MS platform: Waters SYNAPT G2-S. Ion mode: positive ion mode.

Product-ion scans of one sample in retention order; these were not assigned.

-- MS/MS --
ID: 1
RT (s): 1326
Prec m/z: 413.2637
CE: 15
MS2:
413.2664,100%
306.8211,79%
301.1409,67%
306.8521,59%
283.8113,56%
298.9108,56%
204.8364,51%
290.8065,51%
279.8393,49%
280.8269,49%
136.0612,48%
305.8197,48%
330.8165,48%
281.8272,46%
177.9051,44%
140.9574,43%
309.7106,43%
355.8053,43%
328.8002,40%
249.8337,38%
262.7697,36%
286.8372,36%

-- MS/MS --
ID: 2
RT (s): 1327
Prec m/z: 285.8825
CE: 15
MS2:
209.8717,100%
192.8694,24%
227.8816,14%
211.8690,12%
244.1098,11%
231.8237,10%
132.9033,8%
210.8762,8%
215.8467,8%
227.8868,8%
187.7987,7%
232.8877,7%
210.8826,7%
135.9693,6%
230.0833,6%
245.8940,6%
114.9896,6%
214.8810,6%
249.8889,5%
120.9517,5%
193.8891,5%
210.2641,5%

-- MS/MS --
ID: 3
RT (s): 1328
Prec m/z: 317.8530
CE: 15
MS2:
183.9964,100%
234.8375,100%
278.8318,92%
200.9226,91%
113.8720,88%
212.8580,85%
234.8576,85%
278.8250,82%
305.7922,79%
155.8829,76%
162.9299,76%
211.8732,71%
189.8737,68%
186.8802,65%
209.9013,65%
258.9042,62%
127.8643,59%
213.7910,59%
121.8827,56%
230.8325,56%
252.8481,53%
295.8421,53%

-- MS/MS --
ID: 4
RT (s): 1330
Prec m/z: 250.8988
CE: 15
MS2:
149.9094,100%
179.0877,65%
132.9047,56%
167.9161,45%
133.9256,43%
133.9111,42%
118.0640,41%
151.9221,41%
134.9190,40%
150.9091,39%
203.9327,37%
111.8706,37%
130.0532,33%
135.9083,33%
137.9774,32%
170.9291,30%
165.0705,28%
140.9142,24%
206.8354,23%
116.9345,20%
138.9743,20%
206.8774,20%

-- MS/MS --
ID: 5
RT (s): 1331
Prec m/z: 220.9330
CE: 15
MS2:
133.9111,100%
134.1072,69%
132.9059,50%
132.9012,48%
111.8916,47%
150.8944,45%
164.8719,43%
151.9244,33%
152.9254,33%
184.8911,33%
208.9504,33%
116.9084,29%
120.9489,29%
190.0778,29%
207.0786,27%

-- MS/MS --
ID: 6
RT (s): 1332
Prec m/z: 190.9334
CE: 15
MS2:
107.0487,100%
132.9042,58%
142.9645,18%
135.0473,17%
152.9076,15%
136.9293,15%
169.9276,13%
132.8965,12%
168.9285,11%
136.0490,10%
138.9623,10%
134.8909,9%
124.9623,9%
156.9083,9%
150.9159,9%
133.1553,8%
134.8992,8%
104.9602,8%
178.0837,8%
116.9332,7%
133.0697,7%
174.1894,7%

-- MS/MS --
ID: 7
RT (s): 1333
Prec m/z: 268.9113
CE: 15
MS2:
180.9203,100%
193.7947,90%
144.9028,72%
180.8652,68%
210.8760,67%
209.8729,67%
227.8829,65%
120.0789,58%
124.0704,45%
160.9161,45%
187.8495,43%
136.8808,42%
233.8647,40%
144.0813,35%
152.8767,35%
215.8314,33%
112.8993,33%
112.8842,30%
230.8714,30%
213.8700,30%
192.8653,28%
192.8744,28%

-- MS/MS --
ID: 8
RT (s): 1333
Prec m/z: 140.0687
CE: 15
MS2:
106.1095,100%

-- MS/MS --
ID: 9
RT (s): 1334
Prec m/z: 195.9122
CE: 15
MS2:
120.9541,100%
138.9649,39%
136.8910,33%
133.9136,29%
138.9546,28%
136.0484,25%
140.9229,24%
139.0581,22%
152.0621,22%
133.0040,21%
108.0522,17%
178.9162,17%

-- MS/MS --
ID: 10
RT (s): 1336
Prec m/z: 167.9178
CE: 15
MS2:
131.8538,100%
133.9146,56%
122.9711,39%

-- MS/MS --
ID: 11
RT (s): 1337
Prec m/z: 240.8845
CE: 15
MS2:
182.9362,100%
176.9066,83%
147.9285,71%
133.9132,59%
136.9063,59%
184.9008,51%
164.8695,49%
213.0771,49%
132.9079,46%
155.8649,46%
174.8794,46%
142.9069,44%
154.8967,42%
174.9022,39%
152.9010,39%
189.8740,37%
215.7836,37%
182.9310,17%

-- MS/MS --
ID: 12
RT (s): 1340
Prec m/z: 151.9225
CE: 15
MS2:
150.0124,100%
134.9392,30%

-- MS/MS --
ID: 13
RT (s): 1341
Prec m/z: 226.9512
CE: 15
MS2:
132.9062,100%
149.9066,69%
216.0948,54%
133.9035,52%
106.0647,49%
123.0246,43%
108.0821,35%
156.8921,35%
168.9262,35%
149.9241,35%
194.9091,33%
133.9229,32%
143.9293,30%
150.8998,30%
134.0976,27%
157.8895,26%
167.8711,26%
140.8935,25%
150.9169,23%
156.8860,22%
162.9072,22%
169.9207,22%

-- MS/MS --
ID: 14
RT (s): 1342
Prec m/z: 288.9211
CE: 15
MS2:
210.8738,100%
212.8757,58%
252.8968,50%
132.9032,43%
209.8777,38%
229.8762,34%
228.1518,32%
274.0933,30%
266.2195,30%
212.8409,29%
158.8979,28%
250.8365,28%
112.8993,28%
136.0607,27%
136.9320,27%
167.9789,26%
206.1048,26%
213.8647,26%
190.8751,25%
134.8909,24%
206.9082,24%
225.9183,24%

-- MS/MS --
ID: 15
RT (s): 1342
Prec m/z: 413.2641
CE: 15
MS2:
262.8071,100%
395.7954,100%
328.8494,89%
293.2776,77%
216.8548,70%
206.8460,70%
283.8027,68%
284.7939,60%
369.7503,60%
279.7890,57%
298.8080,57%
336.7780,55%
355.7357,55%
413.2685,51%
308.7728,51%
354.8583,51%
231.8234,49%
263.8143,49%
244.0932,47%
327.8141,47%
357.7997,47%
316.7860,45%

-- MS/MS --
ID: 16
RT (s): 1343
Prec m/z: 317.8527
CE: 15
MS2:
238.8780,100%
189.8228,72%
294.0142,64%
172.8618,60%
197.8861,60%
192.8458,58%
155.8561,57%
275.7567,57%
174.0606,51%
283.2750,51%
220.8361,49%
212.8813,45%
185.8927,43%
256.8465,43%
188.8574,42%
287.1378,36%
169.8649,34%
260.1166,34%
265.8309,34%
176.9862,32%
208.9207,32%
211.8739,32%

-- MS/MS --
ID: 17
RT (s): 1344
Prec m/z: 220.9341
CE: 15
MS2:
133.9120,100%
189.0542,61%
132.9019,49%
206.0723,44%
156.8887,41%
149.9044,40%
178.9071,36%
207.0314,36%
140.9593,35%
149.9266,35%
112.9223,30%
150.9155,28%
162.9111,27%
187.9095,26%
142.0164,25%
136.0614,24%
141.9195,24%
176.9487,22%
133.9002,20%
211.0948,19%
189.8845,18%
150.9107,17%

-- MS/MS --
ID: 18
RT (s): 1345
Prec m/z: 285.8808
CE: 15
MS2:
209.8738,100%
227.8819,23%
245.8914,13%
210.8701,11%
192.8696,10%
211.8717,10%
214.8270,8%
195.0251,8%
207.8779,7%
142.9547,7%
210.2437,7%
224.9048,6%
211.8644,6%
144.8684,6%
155.0920,6%
210.8967,5%
250.8960,5%
235.2331,5%
282.3061,5%
229.8811,5%
164.9868,4%
172.8601,4%

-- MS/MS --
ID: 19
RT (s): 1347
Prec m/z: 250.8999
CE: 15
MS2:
149.9083,100%
151.9232,79%
150.9127,61%
133.9144,60%
120.9843,50%
132.9045,50%
184.8887,47%
138.9597,36%
115.8720,33%
207.0692,24%
129.9878,23%
197.0622,23%
197.8739,23%
116.9170,23%
149.9267,20%
168.9196,20%
238.1084,20%
231.9801,20%
167.9141,19%
172.8718,18%
190.9377,18%
167.9188,18%

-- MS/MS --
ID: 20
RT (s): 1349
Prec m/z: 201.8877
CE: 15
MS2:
189.8454,100%
164.9258,37%
131.0879,35%
163.9204,35%
128.9124,35%
156.9714,33%
189.1164,33%
174.9586,33%
167.8745,29%

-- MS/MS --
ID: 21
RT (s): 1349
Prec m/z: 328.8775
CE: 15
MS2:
249.8381,100%
249.8308,71%
240.8759,54%
232.8270,46%
270.8431,44%
269.8375,38%
217.8449,38%
215.8474,37%
288.8515,33%
267.8423,31%
269.8444,30%
222.8479,29%
227.8794,27%
288.8434,25%
140.9189,24%
156.0248,24%
188.0539,22%
296.0980,22%
232.8732,21%
224.0467,20%
303.3398,20%
312.8678,20%

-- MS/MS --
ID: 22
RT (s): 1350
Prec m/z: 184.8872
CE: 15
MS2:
140.9699,100%
122.9493,93%
122.9706,85%
167.9188,83%
149.9060,77%
122.9554,69%
121.9759,65%
170.0928,58%
133.9080,57%
124.9712,55%
118.0502,52%
138.9519,52%

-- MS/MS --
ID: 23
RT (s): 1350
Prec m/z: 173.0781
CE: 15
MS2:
153.0471,100%
124.0630,93%
116.9335,76%
138.9666,69%
124.9617,62%
139.9535,58%
120.9426,52%
138.9507,48%

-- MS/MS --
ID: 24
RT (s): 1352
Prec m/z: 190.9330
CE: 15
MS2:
132.9060,100%
132.9012,65%
107.0488,62%
134.9043,33%
150.9158,26%
169.2213,21%
140.9101,19%
133.8980,18%
168.9263,18%
111.8969,17%
130.9087,17%
134.8216,17%
172.8631,17%
152.9026,16%

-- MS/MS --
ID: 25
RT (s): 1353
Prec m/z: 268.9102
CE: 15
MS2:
210.8813,100%
209.8754,77%
171.8565,52%
206.8999,52%
210.8719,50%
205.8701,46%
151.0085,40%
133.9029,36%
200.9451,36%
211.9237,36%
232.8559,36%
168.9234,35%
112.8999,34%
208.9009,33%
192.8733,32%
189.0497,29%
206.9053,28%
228.8874,27%
157.8978,26%
162.9300,24%
236.9301,24%
212.8709,22%

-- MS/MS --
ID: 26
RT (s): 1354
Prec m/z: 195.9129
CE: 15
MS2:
151.8914,100%
174.9881,100%
108.0526,79%
133.9088,67%
132.9035,62%
156.9629,62%
121.0675,54%
121.0868,46%
174.9788,36%

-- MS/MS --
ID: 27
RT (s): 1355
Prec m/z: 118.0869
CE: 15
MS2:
117.7005,100%

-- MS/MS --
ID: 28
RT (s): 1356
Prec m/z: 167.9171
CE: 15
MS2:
104.9469,100%
125.9936,90%
136.0206,87%
165.0710,78%
133.1553,65%

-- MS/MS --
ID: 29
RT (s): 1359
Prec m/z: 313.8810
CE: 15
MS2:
229.8781,100%
171.8624,93%
194.8786,87%
243.8558,67%
296.8318,62%
146.0280,55%
253.8291,54%
168.8548,53%
140.9627,51%
247.8926,51%
268.9795,47%
136.0637,44%
211.8548,44%
239.8434,44%
241.8326,44%
190.8446,42%
129.9020,40%
189.8479,38%
209.8271,38%
171.8557,37%
190.8797,36%
252.8558,36%

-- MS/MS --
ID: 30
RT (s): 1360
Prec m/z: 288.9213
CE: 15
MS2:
172.8632,100%
209.8732,99%
210.8768,77%
232.9065,61%
214.9806,55%
211.8691,47%
198.9283,36%
162.9132,35%
241.1040,31%
171.8706,30%
160.9415,29%
136.0624,28%
159.1258,27%
137.8789,25%
144.0824,25%
149.8567,24%
214.8781,24%
229.8772,24%
164.8745,22%
184.8841,20%
214.8322,20%
169.8928,19%

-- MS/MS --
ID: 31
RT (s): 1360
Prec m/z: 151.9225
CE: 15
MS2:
110.0588,100%
116.9310,96%
143.9157,84%

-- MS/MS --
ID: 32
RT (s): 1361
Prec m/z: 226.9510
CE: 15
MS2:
149.9120,100%
149.9055,60%
167.9222,51%
150.9177,49%
138.9649,48%
153.9530,43%
140.9322,39%
108.0670,33%
190.9346,30%
167.9155,28%
194.9062,26%
134.8926,23%
104.9600,19%
168.8723,19%
151.9055,18%
115.1144,16%
132.9031,16%
186.9177,16%
211.1055,16%
116.9114,15%
133.1579,15%
154.9352,15%

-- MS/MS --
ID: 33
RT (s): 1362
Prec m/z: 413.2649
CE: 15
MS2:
301.1394,100%
355.8060,90%
239.9206,61%
278.8382,61%
265.8098,59%
156.8900,57%
204.8353,56%
251.7964,53%
274.7858,53%
413.2696,51%
326.7743,47%
357.8013,46%
248.8323,43%
154.0882,43%
301.1284,43%
333.7787,43%
334.3734,41%
309.7105,40%
184.1655,37%
348.8889,37%
314.7162,36%
338.7583,36%

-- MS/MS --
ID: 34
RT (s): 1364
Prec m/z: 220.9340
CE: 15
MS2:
132.9048,100%
131.9173,80%
174.9384,43%
111.8924,39%
114.9053,39%
168.9263,38%
169.1705,35%
133.0095,34%
150.9169,30%
149.9509,30%
150.9105,29%
116.9076,27%
133.9134,27%
144.9042,27%
149.9134,27%
156.8892,27%
171.0016,27%
207.0256,27%

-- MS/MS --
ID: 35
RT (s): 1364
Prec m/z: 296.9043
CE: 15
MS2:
209.8718,100%
189.8731,59%
171.8564,41%
185.1101,33%
188.8618,33%
211.8867,33%
172.8640,31%
191.8942,27%
173.8762,25%
217.8668,23%
221.8376,23%
260.8939,23%
102.9353,22%
198.9135,22%
292.8189,22%
246.0744,21%
191.8668,20%
235.8784,20%
207.8781,19%
243.8821,19%
134.9453,18%
199.8340,17%

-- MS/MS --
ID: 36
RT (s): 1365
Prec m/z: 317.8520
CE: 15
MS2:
132.9025,100%
284.7969,98%
174.8818,92%
277.9315,84%
172.8658,72%
232.8265,64%
115.0764,62%
212.8606,62%
160.0264,56%
116.9313,54%
170.9211,54%
228.8412,54%
193.8427,52%
250.8181,46%
200.8766,44%
215.8241,44%
256.8501,44%
200.9190,42%
213.1603,40%
205.9667,40%
237.9328,38%
242.9239,38%

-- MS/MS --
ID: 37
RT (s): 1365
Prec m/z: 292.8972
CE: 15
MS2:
198.9055,100%
235.1077,79%
204.8799,74%
255.8807,74%
278.9071,72%
189.1231,68%
202.8795,57%
206.8962,55%
209.8715,55%
223.0118,55%
206.9031,54%
136.9007,53%
239.8992,53%
258.8983,49%
133.0125,47%
195.9044,42%
253.8953,42%
211.8706,40%
158.9293,38%
172.8864,38%
205.1045,38%
191.8815,36%

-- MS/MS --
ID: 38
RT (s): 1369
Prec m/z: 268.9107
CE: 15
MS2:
210.8811,100%
209.8767,38%
136.9039,34%
212.8725,27%
242.8071,22%
171.8567,22%
132.9046,21%
183.9371,20%
192.0703,19%
156.8886,18%
230.8795,18%
193.8730,17%
212.8865,15%
227.8855,15%
251.9112,14%
134.0215,14%
158.8688,14%
186.1907,14%
136.8780,13%
177.0723,13%
140.8727,12%
171.8613,12%

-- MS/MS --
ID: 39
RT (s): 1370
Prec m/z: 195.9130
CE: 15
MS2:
151.1629,100%
138.9648,68%
157.9777,66%
118.9731,50%
120.9565,50%
132.8997,45%
154.9429,39%
132.9056,37%

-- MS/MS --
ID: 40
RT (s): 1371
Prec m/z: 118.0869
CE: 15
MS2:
118.5585,100%
118.0873,60%

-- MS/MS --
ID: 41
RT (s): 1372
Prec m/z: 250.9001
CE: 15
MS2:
194.9139,100%
204.2502,79%
111.8923,72%
136.9095,70%
133.9003,66%
150.9161,63%
186.1245,60%
149.9080,47%
163.9217,47%
196.9188,46%
238.2398,44%
128.9118,42%
129.9035,40%
133.9135,39%
167.8822,38%
120.9444,37%
142.9110,37%
190.8771,37%
167.8744,34%
151.9239,34%
132.9053,33%
167.9193,33%

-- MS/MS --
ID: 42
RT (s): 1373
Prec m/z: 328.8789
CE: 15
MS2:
249.8325,100%
269.8377,52%
269.8432,51%
288.8616,48%
132.9035,46%
270.8520,44%
191.8273,42%
211.8168,41%
239.8923,39%
254.8692,38%
260.8844,37%
279.8228,35%
297.8535,35%
155.8912,33%
144.0945,32%
217.8401,32%
159.8894,30%
215.8261,29%
234.8638,27%
248.8300,27%
233.8572,25%
241.1824,24%

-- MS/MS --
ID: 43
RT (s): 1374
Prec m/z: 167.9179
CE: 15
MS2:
128.0602,100%
122.9577,96%
151.9135,62%
138.9848,59%
123.9546,48%

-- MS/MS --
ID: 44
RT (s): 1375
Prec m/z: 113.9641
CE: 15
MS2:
109.9039,100%

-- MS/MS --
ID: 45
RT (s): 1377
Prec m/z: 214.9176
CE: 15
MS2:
133.9078,100%
158.9285,64%
140.9175,62%
114.9629,58%
122.9458,51%
112.9229,44%
162.0651,44%
132.9056,42%
133.8886,42%
152.9146,40%
188.9534,40%
110.0140,36%
203.0724,36%
160.0772,33%

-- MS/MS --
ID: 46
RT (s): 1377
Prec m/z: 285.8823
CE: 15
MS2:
209.8719,100%
227.8845,62%
209.8764,47%
253.9483,20%
208.8866,16%
248.9103,16%
210.8724,12%
189.8598,10%
212.8830,10%
250.9004,10%
143.8716,8%
190.8723,8%
226.9021,8%
230.8696,7%
249.9733,7%
211.8807,7%
190.8665,7%
176.8556,6%
180.8643,6%
225.9333,6%
233.8542,6%
153.9060,6%

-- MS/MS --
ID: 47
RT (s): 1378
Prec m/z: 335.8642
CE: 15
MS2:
206.9005,100%
247.8408,55%
301.7466,48%
188.8418,43%
267.9290,39%
138.9030,36%
205.8417,29%
188.8365,27%
205.8318,25%
261.8558,25%
116.9311,24%
191.8516,24%
221.8398,24%
236.8680,24%
185.8333,22%
232.8596,22%
258.8387,22%
264.8199,22%
294.8698,22%
132.9031,21%
240.8803,20%
292.8890,19%

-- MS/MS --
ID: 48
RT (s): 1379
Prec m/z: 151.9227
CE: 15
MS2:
114.0735,100%

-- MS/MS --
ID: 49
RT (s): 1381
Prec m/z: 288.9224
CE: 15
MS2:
209.8744,100%
189.8667,79%
230.8805,67%
207.8774,64%
214.7738,54%
172.8575,47%
172.8633,46%
228.8140,40%
228.8801,40%
211.8674,39%
130.9267,34%
212.8803,34%
134.9391,34%
159.8694,33%
213.8707,33%
224.8587,33%
253.8951,33%
168.8692,31%
191.1046,31%
194.9053,31%
217.8440,31%
268.8504,31%

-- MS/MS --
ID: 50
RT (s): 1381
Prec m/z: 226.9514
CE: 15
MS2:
132.9042,100%
156.8887,88%
217.1921,51%
149.9085,50%
150.9075,49%
167.9172,46%
150.9169,38%
194.8577,35%
148.9088,27%
175.9052,27%
126.8757,22%
136.9071,22%
167.9810,20%
168.8654,20%
166.9336,17%
205.8694,17%
168.9036,17%
130.9026,15%
130.9075,13%
176.8978,13%
139.8641,12%

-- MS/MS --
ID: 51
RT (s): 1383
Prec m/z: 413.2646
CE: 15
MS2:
413.2590,100%
188.8603,77%
338.7958,61%
238.8767,57%
346.8196,57%
265.0046,54%
156.8886,52%
112.9004,49%
369.8365,49%
357.7621,48%
136.0585,48%
219.8803,46%
224.8954,43%
324.8134,43%
355.8026,43%
260.7899,42%
166.8191,41%
260.7688,41%
265.9750,41%
288.8430,41%
214.9216,39%
147.9361,38%

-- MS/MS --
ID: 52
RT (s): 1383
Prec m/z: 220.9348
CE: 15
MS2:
149.9053,100%
147.9158,71%
151.9296,62%
134.0444,59%
132.9056,50%
157.8704,43%
148.9189,41%
133.9175,39%
133.9104,36%
153.9107,35%
196.2049,32%
152.9205,28%
151.9212,27%
164.9137,27%
150.9158,26%
111.8936,24%
129.9019,23%
141.9174,22%
166.0773,21%
149.9104,14%

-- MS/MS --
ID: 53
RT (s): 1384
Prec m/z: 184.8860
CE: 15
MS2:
149.9095,100%
132.9063,64%
132.9010,41%
149.9061,38%
122.9673,34%
159.0581,32%
167.9181,32%
122.9565,30%
172.0781,30%

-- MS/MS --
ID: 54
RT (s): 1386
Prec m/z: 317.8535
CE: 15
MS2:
273.8542,100%
264.8928,69%
260.1176,67%
184.9251,54%
197.9642,48%
233.8371,45%
311.0863,42%
184.1351,40%
253.9055,39%
268.8837,39%
192.8275,34%
210.8817,30%
263.0775,30%
281.8316,30%
211.9057,30%
132.9025,28%
233.8576,28%
235.8528,28%
268.8508,28%
281.8837,28%
191.8242,27%
254.8430,24%

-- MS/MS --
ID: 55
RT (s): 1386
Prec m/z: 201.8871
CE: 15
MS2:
116.9289,100%
142.0873,55%
128.0483,52%
154.9755,47%
183.1612,45%

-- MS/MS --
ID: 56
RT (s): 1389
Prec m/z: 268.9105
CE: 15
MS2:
128.8942,100%
210.8830,91%
171.8593,78%
183.8808,59%
192.8700,58%
210.8715,55%
164.9224,43%
173.8703,42%
262.7999,38%
187.8495,36%
158.0624,32%
180.8674,32%
211.8827,32%
173.9221,31%
186.8832,31%
221.1479,30%
181.2319,28%
195.9069,28%
210.1655,28%
169.8649,26%
169.9269,26%
206.8785,26%

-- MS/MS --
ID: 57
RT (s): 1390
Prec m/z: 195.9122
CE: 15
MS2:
138.9493,100%
138.9664,91%
122.9510,84%
167.9163,81%
120.9416,72%
150.9185,72%
132.9031,56%
133.0635,53%
120.9473,52%
106.9556,50%
108.0503,50%
156.8899,50%
156.9024,50%

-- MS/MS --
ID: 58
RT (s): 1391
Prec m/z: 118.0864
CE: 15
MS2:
118.0861,100%

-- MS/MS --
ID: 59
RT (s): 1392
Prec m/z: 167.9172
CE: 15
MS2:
110.4414,100%
113.4386,66%
116.6135,61%
151.9153,45%

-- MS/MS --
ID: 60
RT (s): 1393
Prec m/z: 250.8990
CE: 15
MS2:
117.0714,100%
150.9359,82%
169.9191,72%
236.8821,62%
132.9052,51%
173.8818,45%
181.9160,43%
133.9141,40%
150.8970,40%
150.9158,40%
183.9370,37%
190.9658,35%
234.9327,35%
195.9073,32%
149.9079,32%
136.9897,31%
184.8860,31%
200.9248,31%
151.9242,30%
134.9216,29%
137.0674,29%
153.0033,29%

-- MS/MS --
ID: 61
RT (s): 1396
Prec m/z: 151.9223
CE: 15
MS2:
109.0544,100%
135.0204,52%
148.9675,48%
121.9415,35%

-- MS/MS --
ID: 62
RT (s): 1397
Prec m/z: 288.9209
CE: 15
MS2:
211.8706,100%
210.8777,78%
229.8803,55%
210.8699,44%
144.8683,40%
232.8300,40%
216.8400,38%
244.8459,38%
189.8679,33%
212.8787,33%
211.8834,30%
251.8794,30%
219.2385,29%
254.8328,29%
128.8738,28%
140.9579,28%
166.9041,28%
161.8966,27%
157.8955,26%
160.9186,25%
255.8875,25%
132.9028,24%

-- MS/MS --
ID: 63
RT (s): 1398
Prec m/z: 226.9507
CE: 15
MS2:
149.9068,100%
132.9021,35%
167.9164,29%
150.9055,27%
150.9167,21%
135.9041,20%
136.9049,18%
133.9029,17%
167.8184,17%
170.9090,15%
145.9813,12%
176.9007,12%
152.8955,12%
220.8279,11%
162.9388,10%
152.9092,10%
135.0687,10%
130.9100,9%
154.9370,9%
168.9207,9%
151.9203,9%
132.9082,8%
